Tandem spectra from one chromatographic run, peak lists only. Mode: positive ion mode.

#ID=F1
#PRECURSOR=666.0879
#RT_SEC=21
m/z	rel. int.
372.982	548
388.978	286
390.968	214
493.983	393
501.023	643
509.022	536
514.037	1000
516.034	298
649.043	286
652.789	274
//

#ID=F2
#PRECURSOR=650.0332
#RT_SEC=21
m/z	rel. int.
231.189	500
374.960	500
390.957	500
471.771	500
562.834	500
563.871	500
586.757	500
608.943	500
619.996	500
640.934	1000
//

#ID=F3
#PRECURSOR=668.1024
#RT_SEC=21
m/z	rel. int.
375.012	181
391.008	325
496.031	200
503.067	188
511.048	262
512.049	161
516.080	1000
622.115	105
651.097	133
668.100	940
//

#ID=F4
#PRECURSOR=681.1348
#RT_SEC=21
m/z	rel. int.
75.997	184
212.053	184
240.949	184
302.849	184
326.214	184
398.974	184
608.433	509
663.488	281
664.476	1000
681.132	807
//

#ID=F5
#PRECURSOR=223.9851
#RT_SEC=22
m/z	rel. int.
56.038	1000
76.924	1000
78.065	1000
95.078	1000
100.112	1000
119.040	1000
124.067	1000
136.048	1000
149.014	1000
150.019	1000
//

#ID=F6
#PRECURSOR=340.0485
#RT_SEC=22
m/z	rel. int.
44.050	612
50.936	86
59.050	171
73.044	86
90.057	1000
196.964	171
223.982	967
244.964	171
250.997	428
251.989	171
//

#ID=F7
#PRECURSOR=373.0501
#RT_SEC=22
m/z	rel. int.
73.050	25
78.038	25
80.056	38
96.046	25
99.016	13
110.139	13
112.042	13
123.060	1000
129.057	25
340.789	25
//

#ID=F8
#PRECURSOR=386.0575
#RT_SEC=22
m/z	rel. int.
62.928	15
96.920	15
119.038	29
136.064	1000
151.059	15
236.096	15
327.083	15
348.370	15
369.154	15
//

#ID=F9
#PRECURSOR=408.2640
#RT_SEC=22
m/z	rel. int.
66.982	400
85.067	400
108.912	200
112.152	200
116.013	200
116.898	200
119.046	400
136.068	1000
363.262	400
403.684	400
//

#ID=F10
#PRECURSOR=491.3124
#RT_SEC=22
m/z	rel. int.
57.071	198
121.066	76
139.003	51
149.105	178
205.164	101
267.052	101
323.120	204
379.182	1000
435.250	686
491.313	212
//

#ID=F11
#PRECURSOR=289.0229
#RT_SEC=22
m/z	rel. int.
48.905	1000
52.917	1000
57.064	1000
66.065	1000
81.112	1000
85.912	1000
109.947	1000
123.831	1000
133.988	1000
150.147	1000
//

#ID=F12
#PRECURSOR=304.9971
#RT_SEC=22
m/z	rel. int.
62.003	500
68.985	500
82.067	500
92.113	500
97.900	500
109.015	500
112.070	500
116.049	500
168.983	1000
182.019	1000
//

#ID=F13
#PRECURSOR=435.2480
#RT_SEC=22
m/z	rel. int.
86.122	500
148.016	500
160.034	500
181.123	500
184.973	500
186.160	500
280.129	1000
299.829	1000
323.110	1000
372.063	1000
//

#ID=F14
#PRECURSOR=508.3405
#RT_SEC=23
m/z	rel. int.
59.947	333
67.919	333
73.049	333
142.187	333
145.089	333
155.076	333
160.885	333
164.079	667
435.247	1000
491.306	1000
//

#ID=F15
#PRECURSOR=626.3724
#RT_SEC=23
m/z	rel. int.
126.067	250
136.066	1000
143.008	250
145.949	250
163.861	250
170.958	250
178.795	250
188.086	250
355.085	500
484.895	500
//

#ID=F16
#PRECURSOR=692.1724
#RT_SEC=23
m/z	rel. int.
50.920	1000
148.837	500
162.794	500
163.128	500
177.096	500
184.080	500
194.863	500
197.999	500
212.172	500
214.977	500
//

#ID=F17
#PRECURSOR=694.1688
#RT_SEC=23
m/z	rel. int.
405.043	6
578.178	10
632.141	6
650.169	8
692.046	8
692.176	6
694.170	1000
//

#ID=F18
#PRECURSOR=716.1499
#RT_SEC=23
m/z	rel. int.
196.023	44
237.147	44
242.048	44
244.162	44
248.725	44
248.860	44
272.302	88
345.683	88
454.062	88
694.163	1000
//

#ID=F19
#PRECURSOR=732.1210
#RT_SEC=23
m/z	rel. int.
170.861	500
177.115	500
184.074	1000
194.816	500
197.203	500
210.786	500
230.786	1000
500.096	1000
530.217	1000
575.514	1000
//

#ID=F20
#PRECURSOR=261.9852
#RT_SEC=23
m/z	rel. int.
92.055	1000
103.039	500
146.075	500
146.961	500
149.811	500
164.177	500
167.214	500
171.109	428
171.218	428
211.001	500
//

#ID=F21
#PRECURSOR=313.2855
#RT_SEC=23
m/z	rel. int.
57.070	333
89.064	667
91.056	1000
98.872	333
129.019	333
130.049	333
136.066	1000
147.113	333
149.026	667
155.112	333
//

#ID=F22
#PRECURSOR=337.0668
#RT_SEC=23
m/z	rel. int.
55.056	6
154.090	12
182.083	12
193.223	12
205.059	12
255.088	165
256.102	33
257.115	17
271.093	12
337.068	1000
//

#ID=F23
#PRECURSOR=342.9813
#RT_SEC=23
m/z	rel. int.
79.060	66
105.037	66
139.016	66
154.095	132
170.895	66
179.056	66
179.975	66
225.864	66
255.095	132
337.071	1000
//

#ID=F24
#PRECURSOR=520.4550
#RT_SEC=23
m/z	rel. int.
42.008	18
46.067	18
351.345	73
377.343	37
403.362	37
417.397	55
473.442	285
475.312	37
518.845	37
520.453	1000
//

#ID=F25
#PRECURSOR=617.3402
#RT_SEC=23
m/z	rel. int.
40.935	201
41.908	201
69.063	201
161.140	201
231.200	201
257.234	402
367.353	402
460.342	402
473.454	804
520.473	1000
//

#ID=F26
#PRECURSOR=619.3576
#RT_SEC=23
m/z	rel. int.
81.075	126
107.088	126
125.136	126
135.120	126
147.121	189
149.136	126
151.152	189
161.138	316
251.002	695
369.362	1000
//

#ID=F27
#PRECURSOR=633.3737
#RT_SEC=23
m/z	rel. int.
250.993	594
265.017	605
365.333	154
369.368	154
383.351	240
561.298	192
579.314	194
588.315	505
592.358	154
606.330	1000
//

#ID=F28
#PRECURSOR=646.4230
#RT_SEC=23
m/z	rel. int.
80.037	18
247.039	18
251.004	36
265.010	18
369.359	36
379.333	291
548.451	1000
566.478	54
588.305	36
606.320	72
//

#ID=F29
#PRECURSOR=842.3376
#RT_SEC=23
m/z	rel. int.
46.032	121
58.950	121
92.971	121
109.854	121
118.061	121
379.344	363
473.977	781
548.451	1000
706.095	242
842.326	363
//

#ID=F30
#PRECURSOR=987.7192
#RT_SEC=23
m/z	rel. int.
82.013	500
184.964	250
193.927	250
200.214	250
221.954	250
232.797	500
595.794	500
619.370	500
825.517	500
987.724	1000
//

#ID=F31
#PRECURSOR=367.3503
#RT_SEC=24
m/z	rel. int.
69.065	667
83.082	1000
95.078	667
105.062	667
107.079	667
109.098	1000
145.093	667
147.109	667
159.112	1000
173.124	667
//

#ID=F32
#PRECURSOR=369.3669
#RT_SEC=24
m/z	rel. int.
81.071	619
93.070	217
95.092	389
109.103	535
121.102	420
135.120	332
147.121	1000
161.135	837
175.156	303
369.368	707
//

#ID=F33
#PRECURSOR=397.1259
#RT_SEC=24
m/z	rel. int.
79.055	500
95.087	750
109.103	500
135.120	500
147.124	500
159.122	500
173.135	500
275.046	750
289.065	1000
397.131	750
//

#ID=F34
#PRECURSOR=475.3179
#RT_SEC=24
m/z	rel. int.
57.071	17
251.057	80
307.122	299
363.189	1000
419.251	92
//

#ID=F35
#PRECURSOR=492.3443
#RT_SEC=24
m/z	rel. int.
251.055	20
307.115	137
363.187	1000
419.251	514
475.324	109
//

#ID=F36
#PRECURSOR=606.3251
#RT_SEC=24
m/z	rel. int.
132.099	62
199.166	62
307.125	155
363.189	1000
381.339	124
419.254	675
475.312	269
561.298	716
579.307	458
588.309	320
//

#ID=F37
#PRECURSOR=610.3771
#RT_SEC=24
m/z	rel. int.
73.050	33
136.066	1000
147.070	33
221.099	79
267.011	45
281.061	173
355.085	590
401.009	33
415.069	58
577.147	45
//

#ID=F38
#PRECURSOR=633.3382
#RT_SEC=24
m/z	rel. int.
136.066	270
223.984	96
250.993	461
355.093	118
365.333	135
383.342	248
561.295	201
579.307	151
588.322	558
606.323	1000
//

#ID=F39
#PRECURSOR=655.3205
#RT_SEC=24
m/z	rel. int.
61.888	42
250.999	167
272.975	1000
365.338	84
383.337	84
588.315	125
604.314	84
606.316	229
615.365	84
655.328	400
//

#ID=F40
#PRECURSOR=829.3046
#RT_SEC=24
m/z	rel. int.
59.965	91
81.015	91
90.862	91
110.068	91
196.832	181
272.982	181
784.277	362
802.299	470
811.284	496
829.300	1000
//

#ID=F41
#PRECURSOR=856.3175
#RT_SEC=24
m/z	rel. int.
61.023	93
72.010	93
85.113	93
473.974	466
784.285	186
802.303	279
811.284	466
829.313	1000
838.322	186
856.317	751
//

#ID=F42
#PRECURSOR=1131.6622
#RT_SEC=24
m/z	rel. int.
250.995	63
383.351	63
606.316	583
633.336	411
829.308	95
856.313	63
1051.698	158
1113.661	95
1121.130	63
1131.663	1000
//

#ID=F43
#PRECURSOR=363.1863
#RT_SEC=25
m/z	rel. int.
104.118	200
125.028	200
133.083	200
199.022	200
251.029	1000
251.174	171
253.892	171
278.154	200
338.211	200
351.333	200
//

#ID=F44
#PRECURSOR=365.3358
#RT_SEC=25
m/z	rel. int.
45.033	435
81.070	290
83.088	290
89.063	724
95.086	290
135.120	435
145.101	435
147.119	724
159.125	579
161.138	1000
//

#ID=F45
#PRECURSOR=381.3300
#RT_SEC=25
m/z	rel. int.
81.075	750
105.073	500
109.104	500
119.094	500
127.112	750
133.108	500
147.119	750
159.127	750
161.144	750
381.325	1000
//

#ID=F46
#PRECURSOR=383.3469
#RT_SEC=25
m/z	rel. int.
109.104	595
121.102	306
127.113	528
135.118	458
147.121	374
159.123	306
161.138	1000
201.172	438
365.327	341
383.342	724
//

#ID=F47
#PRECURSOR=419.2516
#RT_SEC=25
m/z	rel. int.
57.073	439
67.054	219
71.086	548
85.106	439
133.110	219
149.024	1000
251.051	773
307.125	742
363.187	548
383.345	329
//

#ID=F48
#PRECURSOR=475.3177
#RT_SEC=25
m/z	rel. int.
57.071	15
251.055	104
307.120	292
362.057	11
363.187	1000
419.251	116
//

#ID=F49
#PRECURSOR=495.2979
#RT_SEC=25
m/z	rel. int.
69.074	80
97.066	239
133.108	80
157.105	106
253.204	412
283.250	80
307.120	184
351.174	541
363.189	1000
495.299	167
//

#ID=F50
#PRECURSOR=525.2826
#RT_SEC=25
m/z	rel. int.
69.072	159
97.047	159
123.119	318
142.939	1000
226.050	159
238.981	159
253.200	318
269.194	159
351.192	318
495.289	318
//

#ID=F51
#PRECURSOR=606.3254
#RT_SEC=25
m/z	rel. int.
48.981	45
70.944	45
145.106	91
363.310	91
365.330	91
381.331	268
559.591	91
561.308	1000
579.307	693
588.312	680
//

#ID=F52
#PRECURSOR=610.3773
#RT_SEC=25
m/z	rel. int.
136.066	571
147.068	90
221.088	272
267.008	45
281.059	188
355.080	1000
371.112	45
415.043	90
579.314	68
606.337	68
//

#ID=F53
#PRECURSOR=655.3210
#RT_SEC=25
m/z	rel. int.
99.986	54
136.069	108
221.084	108
251.169	54
268.176	54
272.987	1000
281.064	108
289.686	54
355.075	269
610.171	161
//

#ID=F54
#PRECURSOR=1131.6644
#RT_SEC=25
m/z	rel. int.
68.023	60
130.959	60
136.071	60
163.096	60
272.973	121
588.315	121
606.316	635
633.343	703
655.335	121
1131.653	1000
//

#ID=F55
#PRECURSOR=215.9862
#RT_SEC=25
m/z	rel. int.
56.943	48
63.021	48
82.017	48
90.030	48
106.026	97
108.987	97
114.964	97
133.996	1000
141.965	97
169.957	97
//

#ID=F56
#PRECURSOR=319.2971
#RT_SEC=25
m/z	rel. int.
45.035	644
54.008	129
55.055	129
57.072	258
71.090	386
85.106	258
89.064	1000
121.105	258
134.005	258
239.062	258
//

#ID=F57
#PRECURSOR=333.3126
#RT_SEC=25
m/z	rel. int.
40.924	500
45.035	500
55.054	500
57.071	500
71.090	500
81.075	500
83.964	500
85.102	500
284.225	1000
324.726	1000
//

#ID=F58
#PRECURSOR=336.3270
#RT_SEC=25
m/z	rel. int.
45.032	563
57.072	438
69.071	469
71.087	277
81.071	354
85.103	261
89.061	1000
95.087	488
97.102	291
123.121	261
//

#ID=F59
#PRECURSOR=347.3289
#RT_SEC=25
m/z	rel. int.
45.036	500
52.039	500
57.072	500
58.006	500
59.043	500
67.054	1000
71.091	1000
85.101	500
89.061	1000
98.992	500
//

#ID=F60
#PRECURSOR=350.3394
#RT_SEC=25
m/z	rel. int.
40.032	333
45.033	667
57.071	333
60.982	333
68.047	333
71.090	667
85.100	667
89.066	1000
147.089	667
151.099	667
//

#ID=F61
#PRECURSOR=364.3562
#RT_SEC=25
m/z	rel. int.
45.035	382
45.974	127
57.072	509
71.090	127
71.920	127
85.101	382
89.060	1000
133.091	255
151.101	382
181.093	255
//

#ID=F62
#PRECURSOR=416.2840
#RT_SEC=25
m/z	rel. int.
45.036	215
57.073	86
71.087	129
83.085	86
85.102	172
89.061	963
99.121	86
133.086	274
151.101	1000
319.297	234
//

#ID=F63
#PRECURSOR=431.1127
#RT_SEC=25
m/z	rel. int.
153.000	29
185.065	43
215.990	23
257.103	98
261.032	972
319.116	17
337.068	399
347.117	17
349.139	35
431.112	1000
//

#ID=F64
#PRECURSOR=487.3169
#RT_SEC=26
m/z	rel. int.
57.073	102
151.054	51
257.110	51
261.028	202
319.121	195
337.068	127
375.187	1000
431.115	242
431.249	401
446.953	51
//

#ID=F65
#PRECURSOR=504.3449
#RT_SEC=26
m/z	rel. int.
57.073	27
71.086	27
133.089	27
155.028	27
319.126	67
375.184	1000
378.212	27
407.368	27
431.257	885
487.315	344
//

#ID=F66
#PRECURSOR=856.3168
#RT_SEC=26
m/z	rel. int.
49.998	255
375.195	509
377.215	255
431.260	1000
473.971	382
487.315	636
740.495	255
811.308	509
829.304	985
856.317	861
//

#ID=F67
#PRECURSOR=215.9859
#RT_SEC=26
m/z	rel. int.
63.021	190
64.014	190
86.089	95
90.036	95
90.863	95
94.985	95
106.022	286
106.989	95
114.961	95
133.999	1000
//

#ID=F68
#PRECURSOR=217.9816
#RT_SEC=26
m/z	rel. int.
47.072	93
63.986	187
80.042	93
83.038	93
85.032	187
94.048	93
110.057	93
111.996	93
134.008	187
138.093	1000
//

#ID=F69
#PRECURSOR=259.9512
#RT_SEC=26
m/z	rel. int.
44.919	333
49.984	333
67.055	333
69.076	667
81.069	333
83.053	333
84.048	333
85.943	333
86.066	333
109.104	1000
//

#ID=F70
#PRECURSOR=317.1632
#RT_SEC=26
m/z	rel. int.
56.051	74
57.071	922
85.045	74
91.058	74
113.002	149
119.087	372
121.071	149
147.084	1000
149.105	149
205.031	372
//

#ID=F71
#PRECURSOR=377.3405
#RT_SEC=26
m/z	rel. int.
57.070	500
59.934	500
71.087	500
80.871	500
89.059	500
99.933	500
111.945	500
147.061	1000
149.090	500
156.048	500
//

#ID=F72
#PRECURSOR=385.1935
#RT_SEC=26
m/z	rel. int.
68.904	83
69.913	83
79.058	83
169.061	166
204.884	166
262.035	332
263.023	1000
290.069	166
295.216	166
373.805	166
//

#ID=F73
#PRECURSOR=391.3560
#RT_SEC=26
m/z	rel. int.
45.035	30
57.071	120
71.087	120
109.104	30
130.975	30
133.094	30
145.138	30
149.031	1000
263.032	60
385.117	60
//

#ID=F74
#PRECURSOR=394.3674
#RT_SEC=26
m/z	rel. int.
45.036	667
74.094	333
80.989	333
84.026	333
85.107	333
89.064	1000
91.080	333
99.096	333
133.087	667
149.028	1000
//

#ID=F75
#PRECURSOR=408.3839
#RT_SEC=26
m/z	rel. int.
45.035	165
46.066	165
71.090	329
85.101	329
89.061	1000
90.071	165
133.083	329
142.124	329
177.120	329
195.126	329
//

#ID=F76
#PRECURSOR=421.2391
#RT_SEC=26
m/z	rel. int.
45.036	135
46.906	135
61.051	135
72.075	135
85.102	135
86.902	135
119.144	135
133.086	135
135.091	271
341.279	1000
//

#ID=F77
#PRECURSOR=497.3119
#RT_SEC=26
m/z	rel. int.
55.082	67
61.003	67
69.070	134
80.914	67
97.069	134
161.142	134
255.218	134
285.259	134
353.192	1000
497.309	335
//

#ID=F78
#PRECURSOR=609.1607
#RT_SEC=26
m/z	rel. int.
136.066	71
137.051	71
231.145	71
237.203	71
261.994	142
331.894	142
358.904	214
473.977	142
556.113	142
609.157	1000
//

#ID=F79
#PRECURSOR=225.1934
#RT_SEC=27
m/z	rel. int.
46.003	500
93.061	500
95.078	500
101.110	500
101.942	500
109.093	500
121.049	500
123.073	1000
169.062	500
171.038	500
//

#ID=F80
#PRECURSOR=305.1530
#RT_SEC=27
m/z	rel. int.
71.070	500
108.045	500
113.045	500
117.072	500
139.087	500
149.136	1000
167.112	500
190.021	500
207.182	500
233.158	500
//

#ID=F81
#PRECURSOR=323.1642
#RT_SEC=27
m/z	rel. int.
60.897	333
65.040	333
67.055	333
69.035	333
71.053	333
73.041	667
111.080	1000
123.085	667
137.099	667
225.193	667
//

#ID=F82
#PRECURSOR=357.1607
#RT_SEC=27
m/z	rel. int.
57.075	250
64.928	250
81.055	250
86.101	250
97.109	250
106.902	250
115.949	250
125.067	250
126.133	250
357.162	1000
//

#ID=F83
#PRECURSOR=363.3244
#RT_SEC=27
m/z	rel. int.
45.034	667
57.070	667
85.103	333
89.061	667
92.014	333
105.057	333
109.109	333
111.994	333
123.055	667
357.159	1000
//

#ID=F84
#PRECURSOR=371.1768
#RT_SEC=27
m/z	rel. int.
55.054	162
57.073	243
59.052	162
71.089	243
73.050	243
101.063	406
111.046	324
129.059	1000
263.032	969
287.113	243
//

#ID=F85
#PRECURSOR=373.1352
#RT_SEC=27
m/z	rel. int.
58.039	333
73.049	333
74.047	333
98.953	333
107.047	333
108.045	333
111.045	333
123.060	1000
129.055	667
263.028	667
//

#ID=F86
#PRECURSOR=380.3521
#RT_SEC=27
m/z	rel. int.
45.032	600
55.056	200
57.069	400
67.056	200
71.086	200
89.065	1000
96.884	200
118.925	200
133.094	200
195.134	400
//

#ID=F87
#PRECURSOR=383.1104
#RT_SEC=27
m/z	rel. int.
109.037	47
141.075	35
153.003	59
197.065	75
257.108	35
261.030	1000
273.103	47
289.069	149
355.080	89
383.109	462
//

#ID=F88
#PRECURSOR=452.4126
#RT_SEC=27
m/z	rel. int.
71.090	347
85.103	347
89.065	868
111.117	347
133.089	694
136.066	347
261.032	1000
289.060	521
355.083	521
383.109	521
//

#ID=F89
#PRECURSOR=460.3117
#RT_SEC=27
m/z	rel. int.
42.934	141
45.034	141
57.076	141
71.090	141
89.061	1000
107.075	282
133.087	882
177.117	282
195.130	846
363.331	705
//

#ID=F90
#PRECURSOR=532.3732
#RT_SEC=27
m/z	rel. int.
57.069	113
71.087	113
89.064	169
133.092	225
143.018	892
161.028	113
177.122	113
239.164	169
329.318	113
435.388	1000
//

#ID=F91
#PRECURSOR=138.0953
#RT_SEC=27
m/z	rel. int.
42.030	428
45.901	428
67.024	500
76.024	500
91.048	1000
93.041	1000
94.016	500
110.065	500
120.049	500
121.080	500
//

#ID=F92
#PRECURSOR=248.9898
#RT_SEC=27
m/z	rel. int.
48.983	177
59.053	177
62.982	1000
88.088	177
95.077	177
116.002	177
136.069	177
154.127	177
159.001	177
161.106	177
//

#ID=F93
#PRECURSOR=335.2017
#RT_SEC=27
m/z	rel. int.
43.019	500
57.068	750
67.058	500
69.078	500
71.049	500
81.072	750
83.087	750
85.106	750
95.087	1000
97.105	750
//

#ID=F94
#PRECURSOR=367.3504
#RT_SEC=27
m/z	rel. int.
69.070	600
95.090	600
105.076	600
107.088	600
117.072	600
137.134	600
145.108	1000
147.118	600
176.151	800
190.090	600
//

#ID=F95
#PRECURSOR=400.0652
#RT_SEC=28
m/z	rel. int.
71.087	250
101.063	250
108.910	250
129.052	250
136.063	1000
151.992	250
159.120	250
306.013	750
331.884	1000
358.898	500
//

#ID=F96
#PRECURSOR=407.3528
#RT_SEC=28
m/z	rel. int.
45.034	1000
57.070	667
58.065	333
72.942	333
83.010	333
89.066	333
125.100	333
157.033	333
182.153	333
227.088	333
//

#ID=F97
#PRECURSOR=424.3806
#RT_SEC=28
m/z	rel. int.
45.034	1000
57.070	302
71.089	302
85.102	100
89.065	502
97.102	201
99.117	100
111.120	100
133.091	502
239.164	201
//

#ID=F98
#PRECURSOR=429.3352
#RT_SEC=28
m/z	rel. int.
45.035	179
89.064	179
112.866	179
128.921	179
144.878	179
146.889	179
185.046	179
186.168	179
189.028	179
429.331	1000
//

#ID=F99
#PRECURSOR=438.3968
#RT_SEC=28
m/z	rel. int.
46.955	500
57.071	1000
70.984	500
90.962	500
108.912	500
113.134	500
122.084	500
141.060	500
167.043	500
374.297	1000
//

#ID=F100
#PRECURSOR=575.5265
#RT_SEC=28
m/z	rel. int.
47.034	500
95.088	1000
120.045	500
137.145	500
156.917	500
210.823	500
217.239	500
237.231	500
245.951	500
265.259	500
//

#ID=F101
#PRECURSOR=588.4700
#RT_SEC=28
m/z	rel. int.
79.953	500
80.895	500
133.086	500
172.989	500
175.842	500
195.965	500
221.199	500
234.955	500
393.343	1000
575.514	1000
//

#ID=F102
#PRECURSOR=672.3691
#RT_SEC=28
m/z	rel. int.
62.981	101
167.076	101
212.223	101
246.738	101
296.923	101
309.274	101
344.410	101
367.894	101
599.271	303
655.357	1000
//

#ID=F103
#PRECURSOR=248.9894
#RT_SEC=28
m/z	rel. int.
62.979	1000
76.030	250
90.029	250
113.108	250
123.081	500
133.090	250
240.881	500
241.092	500
241.302	500
245.157	500
//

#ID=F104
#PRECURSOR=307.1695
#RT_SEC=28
m/z	rel. int.
55.056	562
67.055	204
69.072	1000
81.071	385
83.087	635
93.074	228
95.087	428
101.063	406
121.100	324
135.122	215
//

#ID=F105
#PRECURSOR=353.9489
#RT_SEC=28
m/z	rel. int.
42.959	60
59.049	60
62.933	60
67.049	60
93.075	120
285.910	1000
312.925	180
313.920	180
340.926	558
341.934	431
//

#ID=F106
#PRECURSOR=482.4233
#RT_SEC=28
m/z	rel. int.
45.035	250
59.055	250
71.089	250
84.073	250
85.101	250
89.060	1000
133.089	500
315.296	500
359.202	500
366.220	500
//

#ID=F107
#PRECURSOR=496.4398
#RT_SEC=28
m/z	rel. int.
45.035	245
55.039	122
73.067	245
85.103	245
89.059	1000
133.089	612
177.117	490
283.188	245
285.287	245
398.317	245
//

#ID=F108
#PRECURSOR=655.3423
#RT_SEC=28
m/z	rel. int.
124.046	71
211.771	71
285.052	71
300.818	71
302.268	71
344.146	71
352.708	71
369.195	213
599.271	354
655.339	1000
//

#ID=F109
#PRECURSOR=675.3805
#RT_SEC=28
m/z	rel. int.
83.051	32
98.915	32
107.051	64
163.119	95
448.964	64
513.277	64
521.490	64
599.274	95
655.353	127
675.374	1000
//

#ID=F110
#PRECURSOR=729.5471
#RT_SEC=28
m/z	rel. int.
114.028	25
165.148	25
205.007	25
415.178	51
458.285	51
509.778	51
563.261	102
575.531	1000
675.382	184
711.292	51
//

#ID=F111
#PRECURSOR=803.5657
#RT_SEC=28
m/z	rel. int.
57.071	208
122.890	104
135.115	104
161.103	104
265.257	208
269.238	208
339.298	208
575.525	517
649.560	1000
786.542	208
//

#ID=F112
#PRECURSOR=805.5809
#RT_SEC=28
m/z	rel. int.
97.101	54
142.142	54
149.100	54
269.238	108
313.263	108
649.556	108
651.567	1000
686.501	215
767.971	108
788.565	215
//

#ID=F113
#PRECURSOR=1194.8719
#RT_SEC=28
m/z	rel. int.
563.244	5
651.556	7
729.321	5
731.459	13
785.387	7
841.458	14
897.527	14
953.582	17
1009.654	5
1194.870	1000
//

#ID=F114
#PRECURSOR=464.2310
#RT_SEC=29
m/z	rel. int.
120.952	298
131.954	298
185.915	298
215.074	298
257.115	298
269.022	298
271.130	447
300.176	447
301.182	1000
342.996	596
//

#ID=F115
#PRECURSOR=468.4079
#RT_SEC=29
m/z	rel. int.
57.072	333
64.974	667
69.940	333
71.083	333
85.106	1000
89.063	1000
133.091	667
177.120	667
301.203	667
345.195	667
//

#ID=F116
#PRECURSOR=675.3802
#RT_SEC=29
m/z	rel. int.
89.063	46
111.114	46
126.874	46
163.116	91
173.214	46
231.119	46
231.848	46
274.261	46
553.197	91
675.385	1000
//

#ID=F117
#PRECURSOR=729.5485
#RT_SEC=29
m/z	rel. int.
81.071	83
92.897	41
108.975	41
121.102	83
123.119	41
123.944	41
237.229	83
430.254	83
575.518	1000
675.371	124
//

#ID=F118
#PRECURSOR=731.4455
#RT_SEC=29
m/z	rel. int.
57.910	49
85.102	49
89.872	49
161.099	98
163.114	147
385.301	98
386.287	147
575.514	289
577.546	415
731.452	1000
//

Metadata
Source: Homo sapiens
Instrument: ABI Sciex 6600 TripleTOF
Preparation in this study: Cells extracted with acetonitrile:methanol:water 2:2:1 with labeled internal standards, homogenized, sonicated, dried, reconstituted in 50% acetonitrile; HILIC (BEH Amide) UPLC with TripleTOF 6600 IDA, positive mode.
Study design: Untargeted metabolomics of MCF-7 breast cancer cells comparing control cells with YEATS4 knockdown cells. The study tests how this histone crotonylation reader affects fatty acid metabolism. Pooled QC samples were also run.
This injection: genotype: YEATS8 knockdown; strain: MCF-7; material: breast cancer cells; sample source: MCF-7 cell
Data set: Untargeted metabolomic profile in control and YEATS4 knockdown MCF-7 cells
